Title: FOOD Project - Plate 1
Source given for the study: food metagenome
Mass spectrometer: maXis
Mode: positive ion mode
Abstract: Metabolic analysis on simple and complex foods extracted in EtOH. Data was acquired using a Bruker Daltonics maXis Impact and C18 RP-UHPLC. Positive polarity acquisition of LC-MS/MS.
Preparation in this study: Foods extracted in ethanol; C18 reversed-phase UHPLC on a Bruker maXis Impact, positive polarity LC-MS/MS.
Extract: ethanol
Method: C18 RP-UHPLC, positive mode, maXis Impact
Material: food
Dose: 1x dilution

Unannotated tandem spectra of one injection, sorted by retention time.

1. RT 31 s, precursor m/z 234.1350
70.0658:49 71.0699:6 78.0331:18 98.9754:27 106.0282:100 107.0319:8 110.9759:11 112.0870:41 116.9859:15 119.0181:7 123.0536:9 146.9971:8 158.9934:7 177.0108:9 195.0132:6 201.0120:10 219.0187:8 234.1370:7

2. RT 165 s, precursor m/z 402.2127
81.0719:4 102.0924:5 123.1159:18 145.0499:30 162.0802:6 184.0744:19 202.1079:100 203.1102:9 228.1208:7 402.2164:21

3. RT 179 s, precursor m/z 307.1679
117.0331:6 145.0287:35 147.1233:6 149.0601:7 177.0548:100 178.0578:9 251.0924:13 278.0573:7 293.0793:6

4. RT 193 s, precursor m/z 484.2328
85.0272:10 86.0963:5 104.1063:20 145.0328:7 146.1642:8 163.0404:18 177.0557:34 184.0737:100 185.0794:7 220.0953:12 234.1109:9 308.1951:15 309.1990:5 322.2123:15 467.2218:8 481.1573:4 481.2612:39 482.2623:8

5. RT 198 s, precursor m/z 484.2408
104.1060:15 145.0288:19 163.0397:34 177.0543:100 178.0579:15 184.0729:92 193.0860:14 211.0951:9 220.0973:24 234.1126:45 248.1293:8 291.1724:14 305.1852:8 308.1990:38 322.2126:53 467.2220:27 468.2198:12 484.2405:41

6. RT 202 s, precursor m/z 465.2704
86.0990:4 147.0450:9 166.0871:9 177.0558:5 184.0738:22 185.1627:9 303.0512:100 304.0534:19

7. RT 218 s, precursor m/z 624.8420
540.0062:10 622.0282:100 623.0312:17

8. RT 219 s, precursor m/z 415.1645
209.0511:6 224.1251:4 227.0585:42 228.0641:6 245.0687:90 246.0717:11 263.0801:100 264.0880:9 281.0921:8 413.2494:6 415.1620:4

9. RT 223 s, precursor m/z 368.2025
86.0975:7 104.1079:14 124.9986:20 184.0732:100 185.0731:6 283.0899:5

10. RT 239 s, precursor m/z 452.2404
86.0946:5 104.1068:37 124.9987:7 140.0683:21 167.0722:5 180.0715:6 184.0732:100 185.0799:6 208.0723:7 223.0652:8 224.0659:5 348.0864:9 385.0538:5 390.1309:6 452.2401:14

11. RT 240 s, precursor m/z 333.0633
105.0330:6 118.0876:10 142.1250:8 149.0598:8 177.0502:6 181.0498:12 184.0758:8 202.1096:6 241.0961:11 255.1103:8 333.0642:100

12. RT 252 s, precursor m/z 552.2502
85.0292:6 86.0992:5 104.1065:16 121.1030:6 127.0377:6 184.0736:100 185.0776:6 219.0170:7 237.0286:12 253.1928:10 261.0338:6 271.2037:5 279.0379:21 398.1977:8 534.3267:5

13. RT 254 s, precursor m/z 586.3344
104.1065:25 184.0734:100 185.0766:7 256.0969:6 299.1140:8 312.1199:11 412.2088:11 451.2334:5 468.2374:7 584.3182:10 586.3347:18

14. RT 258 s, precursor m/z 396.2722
238.1398:4 379.2556:4 394.2563:11 396.2728:100

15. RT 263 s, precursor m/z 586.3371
104.1062:37 184.0736:100 185.0734:9 229.1430:5 312.1266:8 412.2112:8 480.2338:7 498.2457:34 499.2478:7 531.2388:7 584.3202:10 586.3347:20

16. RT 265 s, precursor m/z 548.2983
104.1065:28 184.0741:100 185.0745:5 516.3087:7 530.2921:10 534.3215:12 546.2881:5

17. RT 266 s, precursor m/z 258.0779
140.0515:7 149.0097:5 167.0221:6 169.0527:58 170.0565:12 172.0391:27 186.0555:10 196.0427:5 197.0472:100 198.0527:11 199.0604:5 213.0396:9 214.0499:58 215.0559:21 225.0392:12 230.0794:6 243.0522:9 258.0758:55

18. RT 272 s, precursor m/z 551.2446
104.1067:26 184.0735:100 185.0778:6 219.0183:5 237.0295:9 253.1951:9 261.0289:5 279.0389:15 326.1402:10 368.1649:5 397.1874:6 397.6876:4 516.3091:15 534.3180:13

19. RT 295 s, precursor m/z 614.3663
104.1065:31 184.0736:100 185.0790:5 256.0956:6 299.1108:6 312.1210:12 412.2090:5 526.2775:22 527.2826:8 614.3671:27

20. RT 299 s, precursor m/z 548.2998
86.0967:4 104.1072:27 125.0002:4 184.0736:100 412.2106:4 534.3196:8

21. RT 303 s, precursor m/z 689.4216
175.1480:10 259.2086:8 330.2780:7 347.3073:6 425.3172:100 426.3192:29 427.3198:6 437.3157:9 455.3272:27 456.3300:7 473.3388:9 491.3487:7 509.3558:5 635.3931:9 653.4012:17 654.4073:6 671.4160:12 689.4250:9

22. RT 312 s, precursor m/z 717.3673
104.1076:13 184.0730:31 263.2313:7 355.2837:8 365.2693:6 375.2193:6 378.2545:6 380.2763:5 403.2099:5 407.2495:12 555.3120:13 556.3154:5 573.4883:5 575.5040:10 577.5167:10 715.3470:14 717.3654:100

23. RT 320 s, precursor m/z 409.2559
95.0844:3 107.0836:2 184.0765:5 407.2393:23 409.2570:100

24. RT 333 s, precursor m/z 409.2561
95.0843:2 123.0826:1 184.0723:2 261.2214:2 279.2336:2 295.1548:5 367.1826:2 407.2376:2 409.2562:100

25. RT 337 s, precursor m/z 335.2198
184.0765:3 333.2048:11 335.2192:100

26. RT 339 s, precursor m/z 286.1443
86.0979:10 104.1060:8 115.0544:26 124.9982:18 135.0441:42 136.9300:10 143.0486:22 154.9391:8 159.0435:8 171.0437:26 172.9534:5 180.9593:9 184.0742:31 198.9685:10 201.0549:100 202.0564:20 216.9796:16 286.1439:16

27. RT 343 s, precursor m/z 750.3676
140.0704:10 152.0703:14 184.0736:7 188.0929:10 220.0369:9 285.2427:100 286.2479:13 294.0747:9 350.1452:6 409.2556:8 426.2632:6 486.2641:17 504.2720:93 505.2771:23 534.2807:13 552.2960:6 605.5471:6 606.5546:9

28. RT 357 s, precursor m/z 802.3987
220.0374:18 337.2741:100 338.2774:23 556.3039:10

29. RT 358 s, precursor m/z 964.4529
152.0709:14 220.0372:5 337.2743:44 338.2775:9 478.2928:11 538.2934:12 556.3040:100 557.3072:32 558.3100:6 586.3141:21 587.3179:7 604.3245:19 605.3274:5 622.3351:5 640.3469:5 766.3782:5 946.4409:4 964.4507:13

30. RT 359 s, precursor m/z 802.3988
220.0374:19 250.0480:4 337.2742:100 338.2774:23 556.3039:9

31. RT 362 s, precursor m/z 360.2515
93.0690:8 98.9755:8 112.9915:13 130.9998:20 149.0130:36 156.0369:22 158.9968:12 167.0226:21 191.0227:10 219.0184:10 228.0586:8 277.1413:9 293.0601:11 311.0669:20 318.1830:7 335.1925:18 344.2540:7 360.2509:100

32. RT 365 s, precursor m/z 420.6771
95.0856:21 136.9317:25 154.9429:42 172.9521:39 188.0912:100 190.9620:50 210.9684:20 228.9773:43 239.9953:74 246.9890:37 258.0056:82 288.9969:22 294.0064:28 306.0043:23 314.0328:39 337.2040:35 415.0341:23 417.1707:26

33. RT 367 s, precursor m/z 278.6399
86.0957:16 104.1071:55 112.9904:24 124.9995:29 131.0011:26 136.9312:21 139.0321:12 149.0120:19 154.9431:26 162.9461:16 172.9514:20 180.9581:21 184.0736:100 190.9616:22 198.9687:25 216.9782:26 228.9792:16 240.0986:10

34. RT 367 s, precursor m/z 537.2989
86.0974:7 104.1070:54 146.9817:22 184.0738:11 335.2586:16 481.2324:100 482.2369:15 500.3128:6

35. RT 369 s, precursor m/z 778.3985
184.0735:12 220.0370:18 313.2740:100 314.2772:23 532.3030:9

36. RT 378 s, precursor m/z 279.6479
86.0966:30 98.9838:10 104.1077:23 112.9912:10 124.9994:71 131.0017:10 136.9320:14 149.0126:9 154.9409:14 162.9472:12 172.9526:17 180.9578:16 181.0255:16 184.0733:100 190.9630:12 198.9679:21 216.9785:23 240.0999:32

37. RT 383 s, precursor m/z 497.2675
184.0730:7 195.0028:11 228.9798:7 337.2067:11 337.2748:36 338.2783:6 377.2667:4 439.2222:10 455.1866:9 457.2336:75 458.2367:9 473.1981:100 474.2015:25 475.1994:4

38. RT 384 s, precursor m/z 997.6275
104.1069:8 184.0737:13 520.3408:100 521.3442:28 522.3466:5

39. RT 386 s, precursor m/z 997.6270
104.1072:9 184.0738:13 520.3407:100 521.3436:26 522.3472:6 542.3229:8

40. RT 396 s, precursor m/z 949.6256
104.1070:9 184.0736:15 496.3404:100 497.3441:27 498.3466:5

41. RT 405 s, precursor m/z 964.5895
155.0102:7 216.0625:7 308.2956:8 313.2742:86 314.2766:7 339.2896:100 340.2932:22 341.2966:4 419.2568:7 449.2654:5 462.2985:22 463.3024:6 467.2735:6 480.3093:92 481.3117:26 482.3135:4

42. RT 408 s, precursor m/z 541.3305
104.1069:20 146.9818:8 184.0739:7 339.2898:9 485.2647:49 486.2677:8 539.3196:100 541.3267:6

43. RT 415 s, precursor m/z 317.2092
138.5301:17 139.0362:5 139.5329:4 147.5357:4 166.5431:7 184.0733:9 317.2108:100

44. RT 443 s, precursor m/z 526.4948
104.1067:8 127.1110:4 184.0735:32 184.1699:89 185.1729:11 326.3060:7 524.3734:7 526.4949:100

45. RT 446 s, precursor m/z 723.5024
184.0731:12 185.0777:1 186.0751:1 239.2372:1 293.2118:1 313.2733:1 353.2317:1 409.2596:1 467.3747:3 468.3761:1 551.5041:3 552.5104:1 593.4012:1 720.4725:3 720.5883:1 721.3800:1 721.4862:12 723.5026:100

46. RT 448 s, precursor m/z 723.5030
184.0736:74 185.0781:5 270.3134:3 275.1965:3 313.2688:5 341.3083:4 353.2266:4 467.3798:13 468.3709:4 551.5067:19 552.5064:8 627.5392:4 720.4767:6 720.5870:3 721.4880:30 723.5030:100

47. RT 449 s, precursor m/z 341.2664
137.0980:3 283.2640:55 284.2654:12 298.2729:4 341.2673:100

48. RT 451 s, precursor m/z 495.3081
104.1074:4 155.0113:20 170.1540:100 171.1575:11 184.0734:32 184.1705:4 310.3122:8 341.3062:18 342.3085:6 495.3054:14

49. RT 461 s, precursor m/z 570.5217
133.0855:3 200.1644:55 201.1685:8 339.2213:4 354.3370:5 371.2287:2 506.3595:3 570.5205:100

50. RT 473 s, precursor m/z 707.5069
184.0735:54 185.0765:8 337.2343:14 338.2374:3 393.2618:11 704.4816:2 705.4904:24 707.5068:100

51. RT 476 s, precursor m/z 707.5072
184.0736:33 185.0769:5 704.4812:4 705.4917:36 707.5068:100

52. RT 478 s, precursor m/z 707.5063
184.0735:63 185.0765:9 337.2335:5 393.2614:3 704.4760:3 705.4908:38 707.5070:100

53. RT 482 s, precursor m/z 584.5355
186.1487:6 200.1649:47 201.1686:7 368.3544:5 582.5548:3 584.5375:100

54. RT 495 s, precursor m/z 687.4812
123.1183:1 184.0722:5 254.1771:2 319.2289:1 333.2026:1 335.2211:2 336.2228:1 337.2285:1 391.2486:3 684.4628:1 685.3593:1 685.4650:17 685.9421:1 687.4805:100

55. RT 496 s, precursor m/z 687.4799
121.1014:1 184.0730:4 254.1792:2 335.2198:4 336.2122:1 337.2790:2 353.2712:1 355.2866:2 389.2324:1 391.2462:1 685.4643:19 687.4818:100

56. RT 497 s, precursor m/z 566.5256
168.1382:64 169.1399:8 182.1533:5 198.1826:3 382.3686:6 383.3626:3 549.5045:4 566.5266:100

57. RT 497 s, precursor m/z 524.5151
104.1087:6 156.1374:11 170.1319:4 170.1548:85 171.1551:9 184.0737:30 185.0800:4 338.3399:13 339.3531:3 395.4069:5 412.4280:5 522.6023:5 524.5144:100

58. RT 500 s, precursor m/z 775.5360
184.0736:100 185.0769:5 306.2802:53 307.2831:11 335.2572:5 337.2727:6 491.3757:5 531.4058:4 595.4745:4 613.4837:39 614.4864:16 615.4959:11 775.5359:4

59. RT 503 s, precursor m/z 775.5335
184.0733:100 185.0759:6 259.2053:15 306.2783:21 307.2838:6 333.2448:10 335.2574:4 337.2733:21 338.2753:7 340.2843:16 613.4829:26 614.4835:12 615.4954:9

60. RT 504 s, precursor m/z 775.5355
161.1337:5 184.0733:100 185.0769:6 241.1942:6 259.2068:25 260.2101:5 306.2792:29 307.2825:5 322.2757:8 333.2436:13 335.2607:8 337.2740:30 338.2753:10 340.2843:27 341.2882:6 613.4825:35 614.4856:14 615.4925:5

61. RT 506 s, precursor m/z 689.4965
184.0720:3 319.2240:1 335.2189:3 337.2353:15 338.2383:3 375.2518:2 393.2628:7 394.2642:2 686.4698:1 687.4808:23 689.4967:100

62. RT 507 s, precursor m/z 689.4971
184.0732:3 335.2214:2 335.2599:1 337.2361:11 338.2380:2 375.2504:1 391.2444:1 393.2616:6 394.2650:1 686.4664:1 687.4797:20 689.4969:100

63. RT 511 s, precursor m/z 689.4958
184.0736:5 337.2355:4 393.2605:2 687.4804:59 689.4962:100

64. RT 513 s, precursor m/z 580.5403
104.1069:21 180.1377:8 182.1537:69 183.1580:7 184.0733:82 185.0757:6 382.3689:5 456.4528:4 562.4226:7 578.5226:13 580.5398:100

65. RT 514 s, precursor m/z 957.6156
243.2101:7 261.2213:30 262.2245:5 263.2366:7 335.2586:74 336.2621:17 337.2740:100 338.2774:22 339.2853:7 353.2694:5 597.4882:23 598.4913:10 615.4988:72 616.5013:32 617.5072:7

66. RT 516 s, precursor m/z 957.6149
149.1325:5 163.1486:5 243.2102:10 259.2046:5 261.2217:43 262.2250:9 263.2356:7 335.2586:86 336.2617:19 337.2740:100 338.2780:22 339.2859:10 353.2678:10 597.4889:24 598.4923:11 615.4985:78 616.5029:33 617.5063:6

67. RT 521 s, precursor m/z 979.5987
184.0732:1 261.2217:2 262.2253:1 335.2596:2 336.2615:2 337.2743:3 338.2783:2 339.2880:2 340.2953:1 353.2701:1 489.2811:1 489.7772:1 615.4993:1 616.5029:4 617.5078:2 683.3589:2 699.3561:2 979.5978:100

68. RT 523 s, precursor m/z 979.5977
184.0761:3 261.2206:2 262.2243:2 279.2320:1 335.2574:2 336.2607:2 337.2726:3 338.2755:2 339.2874:2 353.2714:1 615.4933:1 616.4971:4 617.5099:3 683.3447:1 683.3766:1 699.3539:2 977.5884:2 979.5977:100

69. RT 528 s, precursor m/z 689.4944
99.0834:1 184.0737:5 243.2061:1 304.2630:6 305.2667:1 335.2180:2 337.2347:16 338.2391:6 351.2176:2 353.2296:1 375.2556:2 391.2454:1 409.2552:1 686.4700:6 687.4814:27 689.4955:100

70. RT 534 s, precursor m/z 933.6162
239.2385:4 243.2095:9 261.2215:42 262.2256:8 313.2745:100 314.2774:21 335.2591:84 336.2627:17 337.2684:5 353.2701:7 573.4888:29 574.4919:11 591.4995:25 592.5024:11

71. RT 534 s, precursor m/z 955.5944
151.1127:12 261.2202:5 277.2170:91 278.2198:19 313.2752:7 314.2768:5 335.2591:13 336.2659:6 337.2740:56 338.2756:13 339.2915:15 351.2524:42 352.2597:10 613.4836:100 614.4886:43 615.4877:13 631.4899:6 955.5985:96

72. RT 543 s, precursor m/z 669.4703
317.2086:5 337.2721:1 373.2328:2 375.2495:1 397.3339:1 665.4927:4 666.4987:30 667.4984:7 669.4709:100

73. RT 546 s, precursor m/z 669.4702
135.1184:1 151.1109:1 184.0740:2 227.1272:1 313.2790:1 317.2090:6 319.2173:2 335.2581:2 373.2358:3 375.2462:2 376.2491:2 397.3309:2 537.4878:1 613.4874:1 665.4922:2 666.4993:21 667.4545:9 669.4702:100

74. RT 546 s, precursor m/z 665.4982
135.1162:5 149.1306:7 151.1118:6 259.2058:5 261.2247:6 277.2185:9 317.2086:10 335.2578:10 336.2574:5 337.2694:7 351.2180:5 351.2512:10 373.2359:7 407.2440:5 611.4664:10 662.4731:5 663.4824:100 665.4963:87
